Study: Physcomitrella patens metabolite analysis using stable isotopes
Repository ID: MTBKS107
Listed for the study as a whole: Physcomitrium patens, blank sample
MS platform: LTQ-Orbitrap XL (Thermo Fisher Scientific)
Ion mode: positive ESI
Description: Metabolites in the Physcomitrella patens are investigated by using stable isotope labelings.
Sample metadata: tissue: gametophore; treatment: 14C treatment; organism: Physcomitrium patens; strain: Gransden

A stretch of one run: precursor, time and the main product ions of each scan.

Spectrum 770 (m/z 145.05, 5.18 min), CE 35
129.10 / 90
130.08 / 999
131.09 / 234

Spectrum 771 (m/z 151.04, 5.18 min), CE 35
110.00 / 999
127.83 / 59

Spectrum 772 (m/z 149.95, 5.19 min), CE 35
105.98 / 999
126.81 / 122
131.31 / 40
132.10 / 283
133.06 / 218

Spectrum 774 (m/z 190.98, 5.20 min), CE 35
149.88 / 999

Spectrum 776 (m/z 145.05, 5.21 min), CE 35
84.14 / 35
129.18 / 146
130.10 / 999
131.10 / 323

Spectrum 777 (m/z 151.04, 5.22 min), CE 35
109.97 / 999
127.84 / 56

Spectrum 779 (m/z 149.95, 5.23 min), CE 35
105.96 / 999
126.80 / 142
131.28 / 72
132.10 / 446
133.13 / 358

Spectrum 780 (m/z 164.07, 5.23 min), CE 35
102.03 / 999

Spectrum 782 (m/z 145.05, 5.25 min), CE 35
129.09 / 84
130.11 / 999
131.09 / 209

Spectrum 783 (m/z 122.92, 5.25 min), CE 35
57.25 / 80
67.07 / 43
73.47 / 126
81.03 / 426
82.03 / 999
95.05 / 332
100.15 / 195
102.09 / 155
105.10 / 237
113.99 / 980
114.75 / 149

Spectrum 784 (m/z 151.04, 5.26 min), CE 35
110.00 / 999
127.95 / 44

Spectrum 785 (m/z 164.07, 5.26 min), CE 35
102.05 / 999

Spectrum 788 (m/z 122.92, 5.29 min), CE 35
79.08 / 113
81.24 / 554
82.07 / 999
87.96 / 334
95.06 / 679
96.04 / 379
100.16 / 330
104.83 / 261
113.96 / 895
115.29 / 122
117.91 / 188

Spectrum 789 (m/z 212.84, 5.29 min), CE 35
73.11 / 38
88.19 / 120
98.87 / 18
110.92 / 50
123.10 / 19
126.76 / 26
137.91 / 50
142.15 / 93
143.12 / 303
154.69 / 49
195.12 / 417
195.97 / 133
212.88 / 999

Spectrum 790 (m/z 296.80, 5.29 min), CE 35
212.89 / 999

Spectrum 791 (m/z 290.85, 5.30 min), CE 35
206.83 / 999

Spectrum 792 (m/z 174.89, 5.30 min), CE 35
73.03 / 32
82.94 / 53
88.03 / 658
106.92 / 37
116.17 / 84
118.19 / 90
122.02 / 999
123.03 / 77
128.99 / 30
130.27 / 369
132.17 / 259
133.15 / 466
145.09 / 100
146.27 / 55
147.58 / 81
156.24 / 83
157.10 / 262
158.36 / 150
160.12 / 75
175.08 / 126

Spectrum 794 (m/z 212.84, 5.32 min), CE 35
111.03 / 11
111.98 / 56
113.24 / 12
114.05 / 19
125.27 / 23
125.93 / 49
139.86 / 45
142.41 / 114
143.10 / 12
148.27 / 48
149.24 / 40
153.31 / 72
154.15 / 26
163.18 / 55
167.01 / 97
168.16 / 17
172.09 / 78
177.23 / 86
192.57 / 53
195.16 / 69
196.22 / 196
212.91 / 999

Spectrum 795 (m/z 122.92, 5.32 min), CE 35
57.11 / 310
82.15 / 891
95.25 / 999
114.01 / 629

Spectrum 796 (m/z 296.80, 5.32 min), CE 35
212.91 / 999

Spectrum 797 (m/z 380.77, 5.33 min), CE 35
296.77 / 999

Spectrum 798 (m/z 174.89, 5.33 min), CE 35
83.86 / 80
87.99 / 548
88.73 / 39
94.89 / 95
116.14 / 61
117.88 / 97
119.30 / 203
121.95 / 576
128.29 / 58
129.09 / 67
130.02 / 465
132.27 / 194
133.21 / 355
143.19 / 65
146.98 / 43
156.43 / 345
157.26 / 999
158.25 / 441
175.02 / 85

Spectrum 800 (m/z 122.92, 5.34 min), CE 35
73.10 / 150
78.87 / 326
81.08 / 999
82.25 / 163
83.66 / 276
105.03 / 191
113.93 / 410
114.65 / 842

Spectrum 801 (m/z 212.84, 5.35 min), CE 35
84.00 / 122
88.09 / 330
99.05 / 48
102.08 / 31
124.30 / 62
125.00 / 24
126.93 / 412
128.09 / 122
141.38 / 174
156.05 / 48
163.09 / 60
171.24 / 150
177.32 / 81
184.37 / 79
192.46 / 55
196.12 / 244
212.89 / 999

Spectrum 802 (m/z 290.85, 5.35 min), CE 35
206.86 / 999

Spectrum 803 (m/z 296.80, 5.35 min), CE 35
212.94 / 999

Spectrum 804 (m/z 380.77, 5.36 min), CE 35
296.81 / 999

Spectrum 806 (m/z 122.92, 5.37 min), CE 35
82.05 / 176
94.02 / 170
104.73 / 88
117.93 / 999

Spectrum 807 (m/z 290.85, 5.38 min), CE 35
206.82 / 999

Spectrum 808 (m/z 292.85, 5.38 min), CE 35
206.89 / 310
208.86 / 999

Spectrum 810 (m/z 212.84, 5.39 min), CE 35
72.09 / 65
88.33 / 60
104.70 / 37
123.97 / 34
125.00 / 38
126.85 / 617
131.08 / 27
141.12 / 98
143.23 / 79
155.09 / 32
157.08 / 58
167.17 / 38
172.00 / 88
175.99 / 61
185.07 / 31
195.29 / 355
196.08 / 98
212.94 / 999

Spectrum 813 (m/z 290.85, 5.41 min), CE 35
206.81 / 999

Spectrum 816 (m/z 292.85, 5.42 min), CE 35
206.88 / 352
208.83 / 999

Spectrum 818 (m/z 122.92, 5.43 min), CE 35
80.98 / 630
95.05 / 999

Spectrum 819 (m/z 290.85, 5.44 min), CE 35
123.00 / 31
206.84 / 999

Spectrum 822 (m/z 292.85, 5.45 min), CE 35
206.87 / 335
208.86 / 999

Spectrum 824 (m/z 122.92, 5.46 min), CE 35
80.97 / 241
95.89 / 999
114.33 / 433

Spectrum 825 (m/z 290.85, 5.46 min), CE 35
123.05 / 31
206.83 / 999

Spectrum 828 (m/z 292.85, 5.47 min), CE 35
206.89 / 324
208.82 / 999

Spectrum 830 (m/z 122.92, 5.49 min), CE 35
79.09 / 317
82.02 / 347
98.21 / 999

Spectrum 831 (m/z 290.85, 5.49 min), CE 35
206.80 / 999

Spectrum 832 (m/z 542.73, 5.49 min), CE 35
290.73 / 68
374.55 / 48
457.92 / 186
458.58 / 999

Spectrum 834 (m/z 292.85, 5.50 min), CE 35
206.92 / 319
208.96 / 999

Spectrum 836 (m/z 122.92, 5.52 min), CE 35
70.06 / 999
95.18 / 322
109.02 / 963
118.27 / 321

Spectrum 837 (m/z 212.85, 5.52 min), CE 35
94.82 / 86
113.31 / 30
196.17 / 26
212.93 / 999

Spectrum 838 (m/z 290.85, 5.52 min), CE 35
206.81 / 999

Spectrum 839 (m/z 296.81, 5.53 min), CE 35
212.98 / 999

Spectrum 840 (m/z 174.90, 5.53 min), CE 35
156.91 / 999

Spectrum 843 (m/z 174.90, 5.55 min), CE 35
156.93 / 999

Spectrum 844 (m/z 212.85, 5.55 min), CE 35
94.87 / 17
125.04 / 29
126.17 / 27
126.96 / 17
195.24 / 15
196.13 / 34
212.92 / 999

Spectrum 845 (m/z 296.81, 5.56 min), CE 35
212.91 / 999

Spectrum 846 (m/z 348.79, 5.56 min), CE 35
212.86 / 999
330.77 / 463

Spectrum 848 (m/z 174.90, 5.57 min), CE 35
156.94 / 999

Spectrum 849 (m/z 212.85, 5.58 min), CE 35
94.98 / 39
126.83 / 76
170.08 / 54
195.14 / 121
196.02 / 19
212.99 / 999

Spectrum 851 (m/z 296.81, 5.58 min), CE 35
212.87 / 999

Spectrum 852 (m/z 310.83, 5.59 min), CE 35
212.90 / 999
292.87 / 808

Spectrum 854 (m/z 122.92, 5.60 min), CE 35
87.95 / 999

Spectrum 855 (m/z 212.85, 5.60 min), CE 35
126.88 / 48
137.15 / 15
143.22 / 16
196.33 / 13
212.94 / 999

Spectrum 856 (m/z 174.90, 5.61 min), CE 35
156.95 / 999

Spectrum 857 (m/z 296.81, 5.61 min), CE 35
212.90 / 999

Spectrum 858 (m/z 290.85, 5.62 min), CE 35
206.90 / 999

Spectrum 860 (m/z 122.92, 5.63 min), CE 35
107.11 / 999

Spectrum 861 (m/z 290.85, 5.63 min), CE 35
206.79 / 999
214.93 / 31
